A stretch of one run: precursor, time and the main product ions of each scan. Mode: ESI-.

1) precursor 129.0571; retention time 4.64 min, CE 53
strong (>30%): 91.9745
medium (5-30%): 119.4299 118.2981 68.5185 85.3508 53.1379

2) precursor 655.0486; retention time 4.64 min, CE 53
strong (>30%): 79.9577 91.9735 579.4224 390.2327 454.8417 165.1842 74.0157 160.1318

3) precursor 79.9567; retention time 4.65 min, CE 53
strong (>30%): 79.9577
medium (5-30%): 75.9309 63.3028 59.3065 67.7060 53.1929

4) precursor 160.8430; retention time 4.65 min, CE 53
strong (>30%): 91.9736 160.8436 106.7661 66.3300 56.2704
medium (5-30%): 52.6851

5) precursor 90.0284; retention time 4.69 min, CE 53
strong (>30%): 90.0284
medium (5-30%): 54.5351 62.2904 54.3039
weak (<5%): 59.3368

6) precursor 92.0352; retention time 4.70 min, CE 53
strong (>30%): 92.0350 86.8038 88.8112 70.3359 67.4978 58.1859 67.4667

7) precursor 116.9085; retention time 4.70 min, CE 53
strong (>30%): 99.9270 70.8034 58.7681

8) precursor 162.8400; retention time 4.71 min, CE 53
strong (>30%): 162.8401 139.0316 56.0440 69.9426

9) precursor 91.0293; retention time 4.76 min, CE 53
strong (>30%): 91.0296
medium (5-30%): 60.0619 56.2636

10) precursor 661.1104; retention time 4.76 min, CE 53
strong (>30%): 176.8413 170.2617 125.1743 51.3809 181.6585 199.8877 129.7905 59.3754 67.7926

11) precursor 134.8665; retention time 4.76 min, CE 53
strong (>30%): 99.9269 134.8667
medium (5-30%): 101.8368 95.4869 59.8610 52.7345 59.7144 50.4302

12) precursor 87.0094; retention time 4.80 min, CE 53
strong (>30%): 87.0094
medium (5-30%): 71.4776 58.2436 51.2043

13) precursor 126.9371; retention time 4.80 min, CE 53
strong (>30%): 82.9466 75.8733 91.9727 60.0507 85.0972 52.0587

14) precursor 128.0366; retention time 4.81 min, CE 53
strong (>30%): 128.0366 85.8925
medium (5-30%): 70.9061

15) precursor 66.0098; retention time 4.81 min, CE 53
strong (>30%): 66.0098
weak (<5%): 56.6911

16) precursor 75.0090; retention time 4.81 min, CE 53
strong (>30%): 75.0090 68.4874
medium (5-30%): 60.2524 62.2713 51.1791

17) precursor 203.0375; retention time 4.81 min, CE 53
strong (>30%): 115.0219 203.0382 82.0963
medium (5-30%): 56.9202

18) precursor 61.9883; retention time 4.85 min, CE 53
strong (>30%): 61.9883

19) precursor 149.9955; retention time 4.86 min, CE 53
strong (>30%): 149.9956 106.0059 94.0692 146.9295 59.9752

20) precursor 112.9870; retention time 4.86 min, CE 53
strong (>30%): 68.9958
medium (5-30%): 85.3411 64.8286 65.4822 51.9019

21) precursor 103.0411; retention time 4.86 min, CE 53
strong (>30%): 59.0136 103.0410 57.0344 96.1345 96.0503

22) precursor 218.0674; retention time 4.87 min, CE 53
strong (>30%): 123.0845 122.9592 123.0566 128.0371 152.1964

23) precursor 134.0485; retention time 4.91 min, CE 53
strong (>30%): 134.0486
medium (5-30%): 107.0370 71.3510 95.9825 97.5524 110.6946 80.3579 55.2211 78.1420

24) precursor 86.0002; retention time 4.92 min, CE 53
strong (>30%): 86.0000
medium (5-30%): 65.8147 70.0209 74.9320 59.5882 61.1169 64.3693

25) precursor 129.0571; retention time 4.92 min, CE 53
strong (>30%): 88.0411 58.0297 60.2043 66.2214 56.9323

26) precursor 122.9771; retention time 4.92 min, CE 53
strong (>30%): 79.9575
medium (5-30%): 122.9771 91.9754 115.0586 94.9818

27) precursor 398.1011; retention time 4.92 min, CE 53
strong (>30%): 59.0137 91.9765 398.1035 329.8834 330.8352 72.9933 91.9717 223.8668 301.0997

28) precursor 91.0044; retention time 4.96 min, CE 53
strong (>30%): 73.3987 86.8405 88.5935

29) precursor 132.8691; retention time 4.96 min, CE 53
strong (>30%): 132.8690
medium (5-30%): 110.9155 70.3839 120.2537 60.7505 52.9491

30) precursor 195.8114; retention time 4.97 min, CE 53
strong (>30%): 160.8427 117.1084 85.0934 80.0420 67.0346

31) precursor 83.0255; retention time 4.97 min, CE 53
strong (>30%): 83.0254 55.5086

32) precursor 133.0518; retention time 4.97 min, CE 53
strong (>30%): 133.0514 109.8103 115.6716 112.2235 76.8639 52.6893 62.7749 59.1408 50.3503

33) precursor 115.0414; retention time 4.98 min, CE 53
strong (>30%): 108.9987 65.7832 80.7185 66.0186 64.7999 53.1853 66.0987 53.4405

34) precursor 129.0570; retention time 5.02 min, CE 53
strong (>30%): 88.2393 123.7604 50.2944

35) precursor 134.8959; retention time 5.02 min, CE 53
strong (>30%): 134.8961 99.9270 65.0069

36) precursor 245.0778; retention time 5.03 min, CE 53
strong (>30%): 58.0297 59.0138 139.1685 93.9922 52.9133 61.0380

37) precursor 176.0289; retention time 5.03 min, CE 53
strong (>30%): 91.9729 87.0092 116.0516

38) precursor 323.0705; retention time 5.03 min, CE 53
strong (>30%): 176.0184 184.9465 127.0300 171.1686 146.1822 86.0181 140.1699 79.9096 80.0139 126.8583

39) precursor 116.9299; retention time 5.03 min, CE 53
strong (>30%): 99.9268 116.9298
medium (5-30%): 99.9443 99.9376

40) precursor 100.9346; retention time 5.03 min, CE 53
strong (>30%): 91.5326 75.3950 55.8637 68.7590 54.6399

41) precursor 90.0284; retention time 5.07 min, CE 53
strong (>30%): 90.0285
medium (5-30%): 77.1180 70.1360 67.6621 53.1026

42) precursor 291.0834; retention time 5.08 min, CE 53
strong (>30%): 245.0782 91.9745 152.5334 90.2137 187.8561 235.3558

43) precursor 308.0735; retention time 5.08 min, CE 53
strong (>30%): 61.9882 202.7033 138.7984 135.9440 53.1729 58.8279 103.5011 73.5751 97.2234 57.5670 56.4598

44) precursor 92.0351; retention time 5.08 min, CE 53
strong (>30%): 92.0352 67.6663 69.9424
medium (5-30%): 70.9627 63.5601 70.1271 54.3960 66.1365

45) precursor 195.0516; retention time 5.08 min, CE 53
strong (>30%): 91.9741 181.4710 55.2565 67.6518 51.4099

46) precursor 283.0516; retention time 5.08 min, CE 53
strong (>30%): 204.3684 243.8928 76.7230 85.4525 84.9849 101.7957 72.6701 58.2580 84.4280 56.8803

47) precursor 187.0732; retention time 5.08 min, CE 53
strong (>30%): 108.0468 58.0296
medium (5-30%): 79.9578 91.9765 79.9517 52.9320

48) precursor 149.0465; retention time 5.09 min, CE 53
strong (>30%): 87.5833 90.5486 66.6134 74.4715 54.2148 56.4806

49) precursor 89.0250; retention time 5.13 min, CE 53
strong (>30%): 89.0251
weak (<5%): 71.0139 87.0096

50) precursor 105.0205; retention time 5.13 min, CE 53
strong (>30%): 105.0206 72.9933 75.0091
medium (5-30%): 59.0137
weak (<5%): 53.9794

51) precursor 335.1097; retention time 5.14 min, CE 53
strong (>30%): 89.0249 58.0220 263.1922 97.1324

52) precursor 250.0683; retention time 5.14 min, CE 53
strong (>30%): 105.7746 108.5526 77.5053 70.0052 86.8328 96.6009

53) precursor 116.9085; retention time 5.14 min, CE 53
strong (>30%): 99.9267 91.9741

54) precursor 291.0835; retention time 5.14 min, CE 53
strong (>30%): 91.9755 278.6500 112.5594 73.3601 100.7077 88.5326 55.1718 62.0318 99.8410

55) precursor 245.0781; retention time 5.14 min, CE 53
strong (>30%): 69.5958 208.5551 143.6150 113.4971 90.3539 99.5248 102.8470 55.6588 51.8573

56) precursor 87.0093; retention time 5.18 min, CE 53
strong (>30%): 87.0093 85.4802
medium (5-30%): 77.7220 63.6644 80.6211 53.2884 77.5486 70.0070 67.6446

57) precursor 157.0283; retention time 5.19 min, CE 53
strong (>30%): 68.6582 150.7394 53.9830 66.6960 72.7788 74.3917 57.5428 56.0304 51.7618 54.4745 57.0302

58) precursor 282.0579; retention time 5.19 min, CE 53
strong (>30%): 248.7141 221.1182 120.7597 180.0324 159.7631 79.4692 76.8367 81.3489 174.4255 79.9042 185.6470 66.4050 73.7766 54.7597

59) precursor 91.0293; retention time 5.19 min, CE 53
strong (>30%): 91.0296 54.1873 70.3976 56.9191 50.2255 58.3627 53.7265 50.4714

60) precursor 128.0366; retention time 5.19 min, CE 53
strong (>30%): 128.0367 91.9746 89.6558 57.9083 66.3629 51.4793

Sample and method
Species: Rattus norvegicus
Instrument: Thermo Q Exactive Orbitrap
This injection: health: control (group housed); material: serum; treatment: vehicle (saline); time: 3 weeks treatment; chromatography: HILIC; SeQuant ZIC-HILIC (150 x 2.1mm,5um)
Title: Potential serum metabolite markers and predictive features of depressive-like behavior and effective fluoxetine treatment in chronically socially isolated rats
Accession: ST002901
